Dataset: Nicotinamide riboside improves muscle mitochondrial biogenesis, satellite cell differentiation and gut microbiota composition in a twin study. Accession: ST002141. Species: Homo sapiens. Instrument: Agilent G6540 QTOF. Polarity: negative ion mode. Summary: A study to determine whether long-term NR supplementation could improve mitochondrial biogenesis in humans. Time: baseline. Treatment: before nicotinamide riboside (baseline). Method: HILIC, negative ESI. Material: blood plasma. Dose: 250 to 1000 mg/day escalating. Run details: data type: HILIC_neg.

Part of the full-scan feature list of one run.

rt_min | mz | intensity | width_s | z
0.17 | 368.986 | 1.8e3 | 6 | -
0.17 | 400.991 | 1.5e3 | 8 | -
0.17 | 456.991 | 1.5e3 | 7 | -
0.18 | 296.997 | 1.4e3 | 16 | -
0.19 | 383.000 | 1.5e3 | 8 | -
0.21 | 318.985 | 1.9e3 | 11 | -
0.21 | 454.994 | 1.4e3 | 12 | -
0.22 | 334.994 | 1.4e3 | 13 | -
0.23 | 428.995 | 1.4e3 | 5 | -
0.26 | 344.992 | 1.5e3 | 6 | -
0.27 | 564.999 | 1.4e3 | 13 | -
0.27 | 416.995 | 1.3e3 | 11 | -
0.32 | 398.996 | 1.6e3 | 20 | -
0.40 | 1397.272 | 1.8e3 | 2 | -
0.41 | 1533.317 | 1.5e4 | 3 | 1
0.41 | 1597.329 | 1.1e4 | 2 | 1
0.41 | 1141.226 | 1.8e3 | 2 | -
0.42 | 1085.229 | 6.6e4 | 3 | 1
0.42 | 1149.241 | 5.2e4 | 3 | 1
0.42 | 1213.253 | 4.3e4 | 2 | 1
0.42 | 1277.267 | 3.5e4 | 2 | 1
0.42 | 1341.278 | 2.9e4 | 2 | 1
0.42 | 1405.290 | 2.2e4 | 2 | 1
0.42 | 1469.305 | 1.8e4 | 2 | 1
0.42 | 1153.215 | 5.8e3 | 2 | -
0.42 | 1127.242 | 5.8e3 | 2 | -
0.42 | 1191.254 | 4.3e3 | 3 | -
0.42 | 1049.245 | 3.9e3 | 2 | -
0.42 | 1147.224 | 3.2e3 | 2 | -
0.42 | 1319.280 | 3.2e3 | 3 | -
0.42 | 1383.292 | 2.8e3 | 3 | -
0.42 | 1447.302 | 2.2e3 | 2 | -
0.42 | 1305.291 | 1.7e3 | 2 | -
0.42 | 1339.263 | 1.7e3 | 2 | -
0.42 | 1511.315 | 1.7e3 | 2 | -
0.43 | 701.155 | 2.0e5 | 2 | 1
0.43 | 765.167 | 1.9e5 | 2 | 1
0.43 | 637.142 | 1.6e5 | 2 | 1
0.43 | 829.179 | 1.6e5 | 2 | 1
0.43 | 893.191 | 1.2e5 | 2 | 1
0.43 | 957.204 | 9.8e4 | 2 | 1
0.43 | 1021.216 | 7.9e4 | 3 | 1
0.43 | 573.130 | 7.2e4 | 2 | 1
0.43 | 743.166 | 1.6e4 | 2 | -
0.43 | 807.179 | 1.4e4 | 2 | 1
0.43 | 871.191 | 1.2e4 | 2 | -
0.43 | 509.117 | 1.1e4 | 2 | -
0.43 | 935.204 | 9.1e3 | 2 | -
0.43 | 999.217 | 7.7e3 | 2 | 1
0.43 | 793.195 | 7.3e3 | 2 | -
0.43 | 763.150 | 6.8e3 | 2 | -
0.43 | 1063.228 | 6.7e3 | 2 | -
0.43 | 857.209 | 6.5e3 | 2 | -
0.43 | 891.174 | 6.0e3 | 2 | -
0.43 | 699.138 | 5.9e3 | 2 | -
0.43 | 921.220 | 5.6e3 | 2 | -
0.43 | 955.187 | 4.8e3 | 2 | -
0.43 | 1019.198 | 4.6e3 | 2 | -
0.43 | 1083.212 | 4.4e3 | 2 | -
0.43 | 985.232 | 4.4e3 | 2 | -
0.43 | 1255.264 | 3.5e3 | 2 | -
0.44 | 679.153 | 1.6e4 | 2 | -
0.44 | 615.140 | 1.4e4 | 2 | -
0.44 | 551.127 | 1.0e4 | 2 | -
0.44 | 400.994 | 1.8e3 | 20 | -
0.44 | 611.000 | 1.6e3 | 15 | -
0.45 | 583.256 | 1.8e5 | 2 | 1
0.45 | 593.478 | 4.3e4 | 2 | 1
0.45 | 595.493 | 4.3e4 | 2 | 1
0.45 | 573.452 | 2.7e4 | 2 | 1
0.45 | 591.462 | 1.3e4 | 2 | -
0.45 | 621.211 | 4.1e3 | 2 | -
0.45 | 308.998 | 3.1e3 | 7 | -
0.45 | 322.999 | 1.9e3 | 7 | -
0.45 | 399.001 | 1.8e3 | 6 | -
0.45 | 332.997 | 1.6e3 | 12 | -
0.45 | 577.002 | 1.6e3 | 16 | -
0.45 | 575.002 | 1.5e3 | 5 | -
0.45 | 560.997 | 1.5e3 | 12 | -
0.45 | 590.997 | 1.5e3 | 13 | -
0.45 | 346.995 | 1.5e3 | 18 | -
0.45 | 370.996 | 1.5e3 | 9 | -
0.45 | 514.999 | 1.5e3 | 25 | -
0.45 | 362.993 | 1.4e3 | 4 | -
0.45 | 781.002 | 1.4e3 | 21 | -
0.45 | 557.002 | 1.4e3 | 12 | -
0.45 | 608.998 | 1.4e3 | 31 | -
0.45 | 192.991 | 1.3e3 | 10 | -
0.45 | 592.998 | 1.3e3 | 26 | -
0.46 | 408.994 | 2.5e3 | 11 | -
0.46 | 268.990 | 2.0e3 | 5 | -
0.46 | 473.000 | 2.0e3 | 11 | -
0.46 | 334.995 | 2.0e3 | 5 | -
0.46 | 284.998 | 2.0e3 | 4 | -
0.46 | 492.996 | 1.9e3 | 23 | -
0.46 | 474.997 | 1.7e3 | 15 | -
0.46 | 488.997 | 1.7e3 | 34 | -
0.46 | 549.000 | 1.7e3 | 26 | -
0.46 | 230.988 | 1.6e3 | 4 | -
0.46 | 511.000 | 1.6e3 | 13 | -
